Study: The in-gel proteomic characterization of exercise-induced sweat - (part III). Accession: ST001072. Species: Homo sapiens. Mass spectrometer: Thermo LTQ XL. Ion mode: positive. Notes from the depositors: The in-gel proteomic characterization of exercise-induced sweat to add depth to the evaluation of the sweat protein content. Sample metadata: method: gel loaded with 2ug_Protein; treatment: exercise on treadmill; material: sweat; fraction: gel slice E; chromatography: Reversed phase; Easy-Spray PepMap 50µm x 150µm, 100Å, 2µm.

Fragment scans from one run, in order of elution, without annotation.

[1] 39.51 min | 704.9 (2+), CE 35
m/e = 1045.8 1045.1 958.9 944.6 781.5 687.4 686.6 668.2 599.2 570.7
int = 21 20 24 37 47 51 100 28 21 21

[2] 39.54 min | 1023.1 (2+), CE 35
m/e = 1656.8 1518.8 1403.8 1386.8 1276.8 1275.8 923.3 770.4 752.4 748.5
int = 11 19 13 13 49 100 12 21 17 12

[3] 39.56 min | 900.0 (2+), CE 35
m/e = 1370.8 1186.7 1087.6 779.0 728.5 712.4 694.4 686.0 470.2 371.2
int = 7 9 100 81 11 16 16 12 6 7

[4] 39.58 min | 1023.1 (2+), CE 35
m/e = 1656.9 1519.8 1518.8 1403.8 1386.9 1276.8 1275.8 770.4 752.4 748.5
int = 10 9 17 12 13 42 100 17 15 12

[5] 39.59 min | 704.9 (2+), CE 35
m/e = 1158.7 1045.7 944.6 781.5 723.3 695.9 687.1 686.3 668.5 610.3
int = 46 68 97 100 27 65 55 32 91 28

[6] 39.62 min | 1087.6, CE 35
m/e = 1069.7 941.4 843.5 840.5 728.5 727.4 710.5 582.2 481.3 368.2
int = 12 8 6 18 100 13 6 5 13 6

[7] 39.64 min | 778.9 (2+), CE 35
m/e = 1186.6 1088.6 1087.6 829.4 761.4 760.3 728.5 685.9 470.3 371.1
int = 7 6 100 8 7 7 17 5 14 10

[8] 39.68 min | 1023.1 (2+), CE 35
m/e = 1518.8 1403.8 1386.8 1276.8 1275.7 923.3 918.6 770.4 752.4 748.5
int = 19 13 13 45 100 11 9 20 14 13

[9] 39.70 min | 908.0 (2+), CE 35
m/e = 1186.7 1087.5 845.4 843.5 787.0 728.5 710.2 611.2 486.3 387.2
int = 6 97 3 3 100 31 8 4 12 8

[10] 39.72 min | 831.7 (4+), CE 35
m/e = 1058.9 1002.3 1001.7 818.9 818.1 816.3 780.2 773.2 759.6 758.5
int = 40 69 75 100 69 47 37 63 50 68

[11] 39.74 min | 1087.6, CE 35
m/e = 1069.7 941.5 843.5 840.4 728.5 727.4 710.4 582.4 481.3 368.3
int = 9 7 5 16 100 12 6 4 12 6

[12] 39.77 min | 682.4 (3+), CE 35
m/e = 915.5 673.5 664.6 663.7 654.4 653.5 618.7 617.9 611.2 569.3
int = 17 47 100 47 15 16 47 16 19 20

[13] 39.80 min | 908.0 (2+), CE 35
m/e = 1186.7 1088.6 1087.6 787.5 786.9 729.6 728.5 710.3 486.3 387.2
int = 7 40 100 58 88 8 38 11 15 10

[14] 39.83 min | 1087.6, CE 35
m/e = 1070.6 1069.6 941.4 843.5 840.5 728.5 727.3 710.5 481.3 368.2
int = 5 12 7 6 15 100 12 6 10 7

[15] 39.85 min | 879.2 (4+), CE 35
m/e = 1214.8 1214.1 1164.8 1088.6 1087.6 971.8 861.6 809.9 594.0 544.5
int = 32 42 100 22 54 58 22 64 64 55

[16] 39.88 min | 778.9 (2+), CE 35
m/e = 1186.7 1088.6 1087.7 829.4 762.4 761.4 728.5 470.2 442.3 371.1
int = 8 5 100 9 3 4 18 16 7 13

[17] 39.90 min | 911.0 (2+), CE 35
m/e = 1109.8 1094.6 1093.6 1076.7 1075.6 893.3 790.7 789.9 729.5 728.4
int = 38 32 60 24 55 33 39 66 28 100

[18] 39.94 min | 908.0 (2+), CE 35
m/e = 1386.7 1088.7 1087.6 1037.6 787.2 778.2 728.4 710.4 486.2 387.2
int = 8 28 80 12 100 10 28 8 11 6

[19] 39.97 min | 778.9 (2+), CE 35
m/e = 1186.6 1087.6 829.4 769.6 761.4 760.5 728.5 470.2 442.3 371.2
int = 8 100 7 6 6 8 18 15 6 12

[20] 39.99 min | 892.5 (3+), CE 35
m/e = 1125.4 1124.7 1043.9 1043.2 986.8 930.2 929.6 874.5 818.5 802.9
int = 28 30 31 48 81 62 100 19 16 24

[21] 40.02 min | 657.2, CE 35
m/e = 647.6 645.4 644.8 640.3 639.4 638.6 611.1 366.2 292.2 204.0
int = 35 16 21 25 31 75 13 100 17 52

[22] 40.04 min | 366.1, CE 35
m/e = 348.1 347.3 261.0 251.0 204.0 186.0 168.0 138.1 126.1
int = 11 8 4 2 76 20 71 100 4

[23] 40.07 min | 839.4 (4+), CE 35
m/e = 1299.4 998.9 896.6 860.4 826.2 821.6 808.3 771.3 770.6 758.5
int = 25 20 22 29 100 25 46 22 75 89

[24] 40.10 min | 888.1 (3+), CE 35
m/e = 1201.9 1201.2 1173.0 1115.7 1065.5 1009.3 1008.6 951.4 876.9 871.0
int = 42 33 30 32 92 67 68 49 100 71

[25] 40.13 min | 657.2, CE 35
m/e = 648.1 642.0 639.2 638.2 628.5 520.9 366.1 292.1 274.2 204.0
int = 17 13 46 26 15 13 100 18 19 44

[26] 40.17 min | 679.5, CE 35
m/e = 670.3 661.5 643.5 562.5 453.5 452.4 436.4 435.3 336.2 209.2
int = 5 100 6 4 3 8 3 19 7 7

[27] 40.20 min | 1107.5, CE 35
m/e = 1089.7 1089.0 943.4 881.5 848.4 830.2 768.5 621.5 618.1 487.1
int = 64 17 17 67 27 63 15 16 75 100

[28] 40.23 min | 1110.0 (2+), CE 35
m/e = 1715.9 1552.8 1551.7 1438.7 1092.7 1091.7 933.2 812.2 811.5 668.5
int = 11 21 18 13 22 15 18 41 100 12

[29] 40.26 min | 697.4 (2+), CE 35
m/e = 1104.6 1035.6 922.5 829.4 811.3 807.5 679.4 678.5 565.3 418.3
int = 19 65 93 26 28 25 33 34 100 34

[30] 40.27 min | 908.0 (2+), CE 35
m/e = 1088.6 1087.6 1038.7 1037.6 787.6 787.0 778.2 728.4 710.3 486.2
int = 35 100 13 37 50 75 15 33 14 14

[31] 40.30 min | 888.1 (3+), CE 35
m/e = 1201.8 1201.2 1172.9 1115.7 1065.4 1009.3 1008.6 951.4 876.7 870.7
int = 37 21 27 32 73 71 56 45 100 80

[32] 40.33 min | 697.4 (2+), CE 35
m/e = 1035.6 922.6 829.4 807.6 679.5 678.5 609.3 565.3 557.6 418.2
int = 75 100 23 35 41 56 22 95 22 37

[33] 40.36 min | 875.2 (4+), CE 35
m/e = 1206.7 1206.0 1156.9 1087.6 1056.2 1055.6 971.7 804.6 686.1 544.4
int = 75 74 43 94 27 61 47 100 48 54

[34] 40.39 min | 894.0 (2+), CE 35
m/e = 1186.7 1088.6 1087.6 773.6 773.0 728.4 701.4 700.4 682.4 458.2
int = 7 39 100 20 33 6 7 36 17 6

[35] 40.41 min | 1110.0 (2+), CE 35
m/e = 1552.7 1551.6 1438.7 1092.6 990.4 933.2 812.2 811.6 802.7 668.4
int = 19 16 12 19 11 12 36 100 13 13

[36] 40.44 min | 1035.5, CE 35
m/e = 1018.4 1017.5 1016.4 1002.4 997.6 934.8 807.5 789.5 678.4 664.5
int = 17 29 6 6 5 5 100 16 21 13

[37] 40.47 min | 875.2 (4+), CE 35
m/e = 1206.8 1206.1 1156.7 1090.1 1087.6 1055.5 971.7 804.7 685.9 544.5
int = 27 97 43 24 100 59 58 87 26 62

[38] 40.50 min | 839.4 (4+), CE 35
m/e = 1299.0 860.4 854.4 826.3 825.5 821.4 808.7 808.0 770.7 758.5
int = 24 36 19 100 34 18 30 24 100 82

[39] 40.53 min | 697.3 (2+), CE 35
m/e = 1035.6 922.5 829.4 807.5 687.6 679.3 678.5 565.5 557.5 418.3
int = 67 90 24 31 37 39 64 100 45 37

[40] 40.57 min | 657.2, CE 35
m/e = 647.4 639.4 638.5 634.5 629.8 629.2 621.2 366.1 292.0 204.1
int = 17 74 49 11 23 18 11 100 11 16

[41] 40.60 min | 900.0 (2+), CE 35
m/e = 1370.7 1186.7 1088.6 1087.6 779.2 769.8 728.5 712.5 694.4 686.1
int = 6 10 27 83 100 6 9 15 15 13

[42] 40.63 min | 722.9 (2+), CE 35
m/e = 1115.7 929.4 871.5 816.3 704.8 703.4 611.4 609.0 558.3 498.3
int = 100 29 29 71 92 49 95 35 71 62

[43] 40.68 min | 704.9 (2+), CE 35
m/e = 1158.7 1045.5 944.5 781.5 723.4 695.5 686.6 668.4 505.5 447.0
int = 41 57 97 81 24 37 100 83 24 24

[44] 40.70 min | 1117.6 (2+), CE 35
m/e = 1448.8 1344.0 1100.7 1099.7 1098.8 1096.8 1085.5 1084.6 1025.8 505.2
int = 100 22 24 87 44 27 31 21 39 26

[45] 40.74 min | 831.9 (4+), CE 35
m/e = 1058.9 1058.2 1002.3 1001.7 818.9 798.6 773.3 758.6 653.7 606.1
int = 25 27 70 77 100 26 67 50 24 22

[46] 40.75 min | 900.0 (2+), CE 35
m/e = 1370.7 1369.7 1186.7 1087.7 778.9 728.6 712.4 694.5 685.8 371.2
int = 8 6 11 100 94 10 17 13 18 8

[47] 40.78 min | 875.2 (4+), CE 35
m/e = 1206.4 1205.8 1156.6 1087.6 1056.3 1055.6 971.5 804.6 685.7 544.4
int = 100 36 35 88 30 48 39 75 41 68

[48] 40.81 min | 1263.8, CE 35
m/e = 1246.6 1245.5 1243.7 1233.0 1227.4 1165.1 1101.1 1072.1 1034.9 1017.7
int = 49 100 48 10 19 15 14 14 34 14

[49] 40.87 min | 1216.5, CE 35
m/e = 1198.6 916.2 889.5 753.2 726.4 611.4 606.1 491.0 464.4 350.1
int = 17 7 8 39 9 35 100 24 18 10

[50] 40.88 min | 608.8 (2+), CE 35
m/e = 916.2 889.6 753.1 726.4 491.0 480.7 464.2 350.1 328.0 301.2
int = 100 13 47 64 17 11 34 11 8 66

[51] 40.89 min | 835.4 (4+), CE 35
m/e = 1009.4 1008.6 855.3 822.2 817.7 803.2 780.0 765.5 759.6 758.6
int = 33 55 28 89 29 55 39 100 36 63

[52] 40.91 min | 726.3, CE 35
m/e = 709.3 708.4 611.4 464.4 446.3 426.1 381.2 301.2 283.3
int = 9 10 36 20 6 2 2 100 10

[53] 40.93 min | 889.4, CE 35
m/e = 871.5 870.8 810.4 611.4 589.2 561.2 464.2 426.2 301.2 283.3
int = 17 5 5 80 7 12 14 10 100 13

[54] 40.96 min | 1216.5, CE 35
m/e = 1198.5 916.2 753.2 726.5 725.1 611.4 606.0 491.1 464.3 350.1
int = 16 7 39 8 8 30 100 21 16 11

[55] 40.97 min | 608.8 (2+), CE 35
m/e = 916.4 915.7 889.5 753.2 752.6 726.4 491.2 464.5 350.1 301.2
int = 100 9 18 39 11 70 28 38 13 70

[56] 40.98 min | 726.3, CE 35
m/e = 709.5 708.4 611.3 580.3 523.4 464.3 446.3 301.2 283.2
int = 8 12 35 2 3 17 4 100 10

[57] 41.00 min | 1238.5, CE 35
m/e = 1220.6 1219.9 1110.5 910.3 633.5 628.4 505.2
int = 19 5 100 3 18 7 18

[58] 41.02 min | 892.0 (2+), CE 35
m/e = 1187.8 1186.7 1088.6 1087.6 771.2 697.4 696.4 678.3 597.3 579.3
int = 7 19 35 100 71 7 37 11 6 8

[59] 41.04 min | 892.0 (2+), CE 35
m/e = 1187.7 1186.7 1088.6 1087.6 771.2 697.4 696.4 678.2 597.3 579.2
int = 8 20 36 100 72 8 36 12 6 8

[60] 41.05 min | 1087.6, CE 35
m/e = 1069.6 941.5 843.5 840.5 728.5 727.4 710.5 582.4 481.2 368.2
int = 9 7 5 16 100 11 6 3 11 6

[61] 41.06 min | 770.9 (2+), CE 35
m/e = 1186.7 1088.7 1087.6 813.4 728.6 727.9 544.4 454.3 426.2 355.2
int = 7 5 100 4 10 3 4 18 11 11

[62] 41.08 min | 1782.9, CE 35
m/e = 1766.1 1764.9 1654.0 1540.8 1535.8 1372.8 1186.7 1087.6 728.5 727.8
int = 3 100 4 22 3 4 4 33 60 8

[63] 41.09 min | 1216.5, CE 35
m/e = 1198.5 889.4 753.2 726.4 611.4 606.3 605.7 491.1 464.4 350.1
int = 22 8 57 9 40 100 16 23 19 12

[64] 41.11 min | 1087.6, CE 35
m/e = 1069.5 941.5 843.5 840.6 728.5 727.5 710.4 582.4 481.4 368.2
int = 10 8 5 15 100 16 6 4 11 6

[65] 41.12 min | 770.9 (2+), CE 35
m/e = 1186.7 1088.6 1087.6 813.4 728.5 544.4 454.2 426.2 355.1
int = 6 6 100 4 10 4 18 10 10

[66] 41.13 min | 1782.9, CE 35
m/e = 1766.0 1764.9 1654.1 1540.8 1535.8 1372.9 1186.7 1087.6 840.4 728.4
int = 3 100 3 22 2 3 4 32 3 68

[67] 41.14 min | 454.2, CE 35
m/e = 437.4 436.2 426.3 367.2 357.1 355.2 342.2 337.2 286.0 258.2
int = 3 22 100 30 4 55 4 7 6 6

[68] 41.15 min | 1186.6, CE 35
m/e = 1168.7 1022.5 990.6 939.4 843.5 826.6 728.4 710.5 580.3 481.3
int = 23 5 6 11 11 6 100 6 6 8

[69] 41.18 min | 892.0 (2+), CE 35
m/e = 1186.7 1087.6 771.0 728.6 696.4 678.3 597.4 583.3 579.2 454.2
int = 19 100 45 5 31 10 5 5 7 5

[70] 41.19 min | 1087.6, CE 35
m/e = 1069.6 941.5 843.5 840.5 728.5 727.4 710.5 582.3 481.3 368.2
int = 8 7 5 17 100 12 6 4 11 6

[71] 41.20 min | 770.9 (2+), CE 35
m/e = 1186.6 1088.6 1087.6 813.4 728.5 544.4 454.1 426.2 355.1
int = 6 4 100 5 11 4 17 10 11

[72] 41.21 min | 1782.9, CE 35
m/e = 1764.9 1653.8 1540.8 1372.6 1186.7 1087.7 1069.7 840.3 728.5 727.5
int = 100 3 23 5 5 38 3 4 73 3

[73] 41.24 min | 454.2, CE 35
m/e = 436.3 426.2 367.3 357.2 355.2 342.3 337.2 325.1 286.1 258.2
int = 15 100 22 3 51 2 7 2 6 5

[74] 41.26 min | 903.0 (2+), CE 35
m/e = 1208.7 1110.7 1109.7 1078.5 1077.5 1060.6 1059.6 782.2 729.5 728.5
int = 14 30 67 28 69 18 38 100 22 88

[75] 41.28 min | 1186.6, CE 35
m/e = 1168.6 1022.6 990.5 939.5 843.5 826.3 728.4 710.5 580.4 481.4
int = 24 6 7 12 12 8 100 5 8 7

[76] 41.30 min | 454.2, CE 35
m/e = 437.2 436.2 426.3 385.3 367.2 357.2 355.1 337.2 286.1 258.2
int = 3 18 100 2 24 3 53 7 6 6

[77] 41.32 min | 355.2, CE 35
m/e = 337.1 327.1 310.1 267.0 258.1 197.2 169.1 159.1 141.0 132.1
int = 21 5 67 17 16 8 59 100 15 6

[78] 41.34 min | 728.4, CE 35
m/e = 710.4 600.4 582.3 564.4 560.4 481.4 464.3 453.3 393.1 368.1
int = 71 23 43 45 29 100 22 38 23 97

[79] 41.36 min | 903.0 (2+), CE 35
m/e = 1110.6 1109.6 1078.6 1077.6 1060.5 1059.6 782.6 782.0 729.6 728.5
int = 31 78 36 80 19 44 51 64 20 100

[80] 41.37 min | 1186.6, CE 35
m/e = 1168.6 990.6 939.4 843.6 826.5 728.5 727.8 710.6 580.3 481.2
int = 29 7 14 14 8 100 20 6 7 9

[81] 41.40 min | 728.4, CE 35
m/e = 711.5 710.5 582.5 564.3 560.4 481.3 464.3 453.3 393.1 368.2
int = 21 72 38 48 33 99 21 35 27 100

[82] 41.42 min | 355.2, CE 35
m/e = 337.2 327.1 310.1 267.0 258.1 197.0 169.0 159.0 141.0 132.0
int = 22 5 67 29 16 9 63 100 16 7

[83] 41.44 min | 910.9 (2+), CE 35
m/e = 1125.5 1093.5 1075.4 995.5 893.1 880.2 846.8 838.1 790.1 728.5
int = 33 68 71 26 62 21 27 35 43 100

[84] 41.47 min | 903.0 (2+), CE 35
m/e = 1208.7 1110.7 1109.7 1078.6 1077.6 1059.6 782.6 781.9 729.5 728.5
int = 20 38 74 37 78 46 55 62 24 100

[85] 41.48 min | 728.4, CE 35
m/e = 710.4 600.4 582.4 564.3 560.4 481.3 464.2 453.3 393.3 368.2
int = 79 28 42 47 30 100 19 38 20 91

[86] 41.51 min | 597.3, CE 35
m/e = 579.3 569.3 484.2 466.1 438.2 429.2 412.2 393.1 355.2 349.1
int = 58 51 100 36 43 24 16 15 23 8

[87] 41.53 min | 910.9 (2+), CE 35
m/e = 1125.6 1093.5 1076.6 1075.6 902.2 893.6 893.0 838.2 790.2 728.5
int = 27 60 29 64 29 46 40 39 46 100

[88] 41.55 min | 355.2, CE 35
m/e = 337.1 310.1 267.0 258.2 197.1 187.0 169.0 159.0 141.0 132.0
int = 22 64 32 15 7 5 58 100 15 5

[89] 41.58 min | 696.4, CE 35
m/e = 678.4 668.4 583.3 579.2 565.2 537.2 528.2 454.3 426.4 355.2
int = 96 59 100 40 38 67 26 70 22 37

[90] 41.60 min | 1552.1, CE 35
m/e = 1499.6 1464.2 1463.5 1257.9 1257.1 1249.2 1248.4 1208.4 1207.6 1053.8
int = 34 12 19 100 40 22 21 24 14 13

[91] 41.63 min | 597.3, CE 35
m/e = 579.3 569.4 484.2 466.1 438.2 429.1 412.4 393.1 355.2 349.1
int = 59 45 100 37 44 25 14 17 22 8

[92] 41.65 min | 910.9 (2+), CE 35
m/e = 1125.6 1093.5 1075.5 995.5 893.2 880.0 847.1 837.9 790.0 728.4
int = 33 60 71 19 74 15 19 25 33 100

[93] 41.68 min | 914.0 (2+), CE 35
m/e = 1078.6 1077.6 1059.5 895.9 850.7 849.9 841.0 751.6 750.5 622.4
int = 46 100 32 24 23 42 24 25 100 34

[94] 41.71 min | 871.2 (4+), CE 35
m/e = 1198.8 1198.1 1148.9 1088.7 1087.7 1055.5 971.7 799.3 766.4 544.4
int = 92 100 59 25 93 23 30 97 30 64

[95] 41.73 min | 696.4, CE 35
m/e = 678.4 668.4 597.3 583.4 579.3 565.4 537.3 528.4 454.3 355.2
int = 100 62 17 94 25 33 79 22 72 30

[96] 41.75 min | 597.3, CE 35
m/e = 579.3 569.3 484.3 466.2 438.1 429.2 412.2 393.1 355.1 349.1
int = 56 52 100 38 43 24 17 17 22 7

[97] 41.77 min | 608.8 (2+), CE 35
m/e = 916.3 847.6 790.1 590.8 563.3 539.2 538.3 528.3 512.3 301.3
int = 47 53 70 100 54 43 60 76 49 55

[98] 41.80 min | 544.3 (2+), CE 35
m/e = 990.5 844.5 843.5 840.5 729.6 728.5 361.2 360.2 245.0 217.1
int = 10 17 78 3 18 100 6 49 11 16

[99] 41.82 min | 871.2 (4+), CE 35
m/e = 1198.7 1198.1 1148.9 1088.8 1087.6 1055.5 971.6 799.1 766.1 544.4
int = 47 100 47 12 87 21 30 76 21 65

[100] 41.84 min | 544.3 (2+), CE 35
m/e = 991.6 990.6 844.5 843.5 729.6 728.5 361.3 360.1 245.1 217.1
int = 4 10 22 77 20 100 7 47 14 17

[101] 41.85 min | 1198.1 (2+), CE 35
m/e = 1942.9 1941.9 1791.0 1634.8 1184.3 1181.5 1180.5 1141.5 1085.7 1035.3
int = 34 44 41 39 49 100 41 56 41 71

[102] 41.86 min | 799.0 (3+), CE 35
m/e = 1149.2 1148.6 1141.8 1105.3 1055.7 1035.3 971.7 766.2 761.5 756.9
int = 37 72 100 14 77 13 83 49 56 12

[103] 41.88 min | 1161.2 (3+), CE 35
m/e = 1541.9 1540.8 1378.8 1378.0 1198.8 1198.1 1088.7 1087.6 971.7 728.5
int = 30 54 16 42 30 18 36 100 36 43

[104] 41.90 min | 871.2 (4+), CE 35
m/e = 1198.8 1198.1 1149.3 1148.7 1088.7 1087.6 799.6 799.0 766.3 544.3
int = 91 100 24 47 27 94 50 50 41 64

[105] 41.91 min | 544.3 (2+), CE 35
m/e = 990.6 844.6 843.5 840.5 729.6 728.5 361.2 360.2 245.0 217.1
int = 10 19 73 3 20 100 6 50 13 16

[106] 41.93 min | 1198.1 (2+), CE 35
m/e = 1942.0 1791.0 1634.8 1184.4 1181.4 1180.5 1141.9 1085.6 1035.4 938.6
int = 48 61 51 57 100 60 76 50 93 46

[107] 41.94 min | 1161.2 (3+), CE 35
m/e = 1541.9 1540.8 1378.0 1198.9 1198.1 1088.7 1087.7 1087.1 972.2 728.6
int = 38 53 43 38 22 39 100 24 23 41

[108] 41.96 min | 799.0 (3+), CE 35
m/e = 1149.2 1148.6 1141.9 1133.9 1056.2 1055.6 1021.3 971.7 766.2 761.6
int = 44 75 94 29 24 62 25 100 70 61

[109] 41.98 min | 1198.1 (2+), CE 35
m/e = 1941.9 1791.0 1634.7 1310.5 1184.4 1181.5 1175.9 1141.5 1085.6 1035.3
int = 51 58 49 44 52 100 55 48 49 76

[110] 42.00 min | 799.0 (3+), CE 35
m/e = 1148.8 1141.8 1133.9 1105.3 1055.7 971.7 766.2 761.6 760.3 757.0
int = 100 94 18 14 69 86 59 49 13 14

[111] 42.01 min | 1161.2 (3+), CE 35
m/e = 1942.0 1541.9 1540.8 1378.4 1377.7 1198.5 1088.7 1087.6 971.8 728.6
int = 12 28 52 36 19 34 38 100 31 38

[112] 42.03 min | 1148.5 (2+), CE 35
m/e = 1691.8 1535.8 1181.5 1134.7 1130.9 1115.6 1091.9 1083.2 1064.8 985.8
int = 63 62 52 81 100 68 75 59 89 81

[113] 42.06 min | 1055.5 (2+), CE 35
m/e = 1505.9 1349.6 1310.5 1181.5 1041.8 1037.9 971.8 929.5 892.4 800.5
int = 92 65 64 89 94 100 56 60 83 60

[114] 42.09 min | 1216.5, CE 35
m/e = 1198.5 1197.5 1102.7 753.2 726.4 611.4 606.1 491.1 464.3 350.1
int = 19 11 12 39 10 37 100 22 15 11

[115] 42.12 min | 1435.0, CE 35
m/e = 1417.8 1412.9 1407.7 1401.4 1376.9 1345.9 1322.4 1309.3 1217.6 638.7
int = 100 58 63 23 43 29 22 34 23 23

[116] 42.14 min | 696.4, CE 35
m/e = 678.4 668.4 583.3 579.3 565.3 537.2 528.3 454.2 426.2 355.3
int = 44 45 100 31 28 53 14 46 12 21

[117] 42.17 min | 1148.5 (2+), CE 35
m/e = 1691.8 1134.6 1131.1 1130.5 1126.8 1115.7 1091.9 1064.6 986.5 985.5
int = 85 59 65 59 48 67 71 81 50 100

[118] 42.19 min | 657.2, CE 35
m/e = 650.1 649.2 648.5 640.2 639.2 509.4 366.2 292.0 274.2 204.1
int = 2 3 4 3 4 2 100 10 13 33
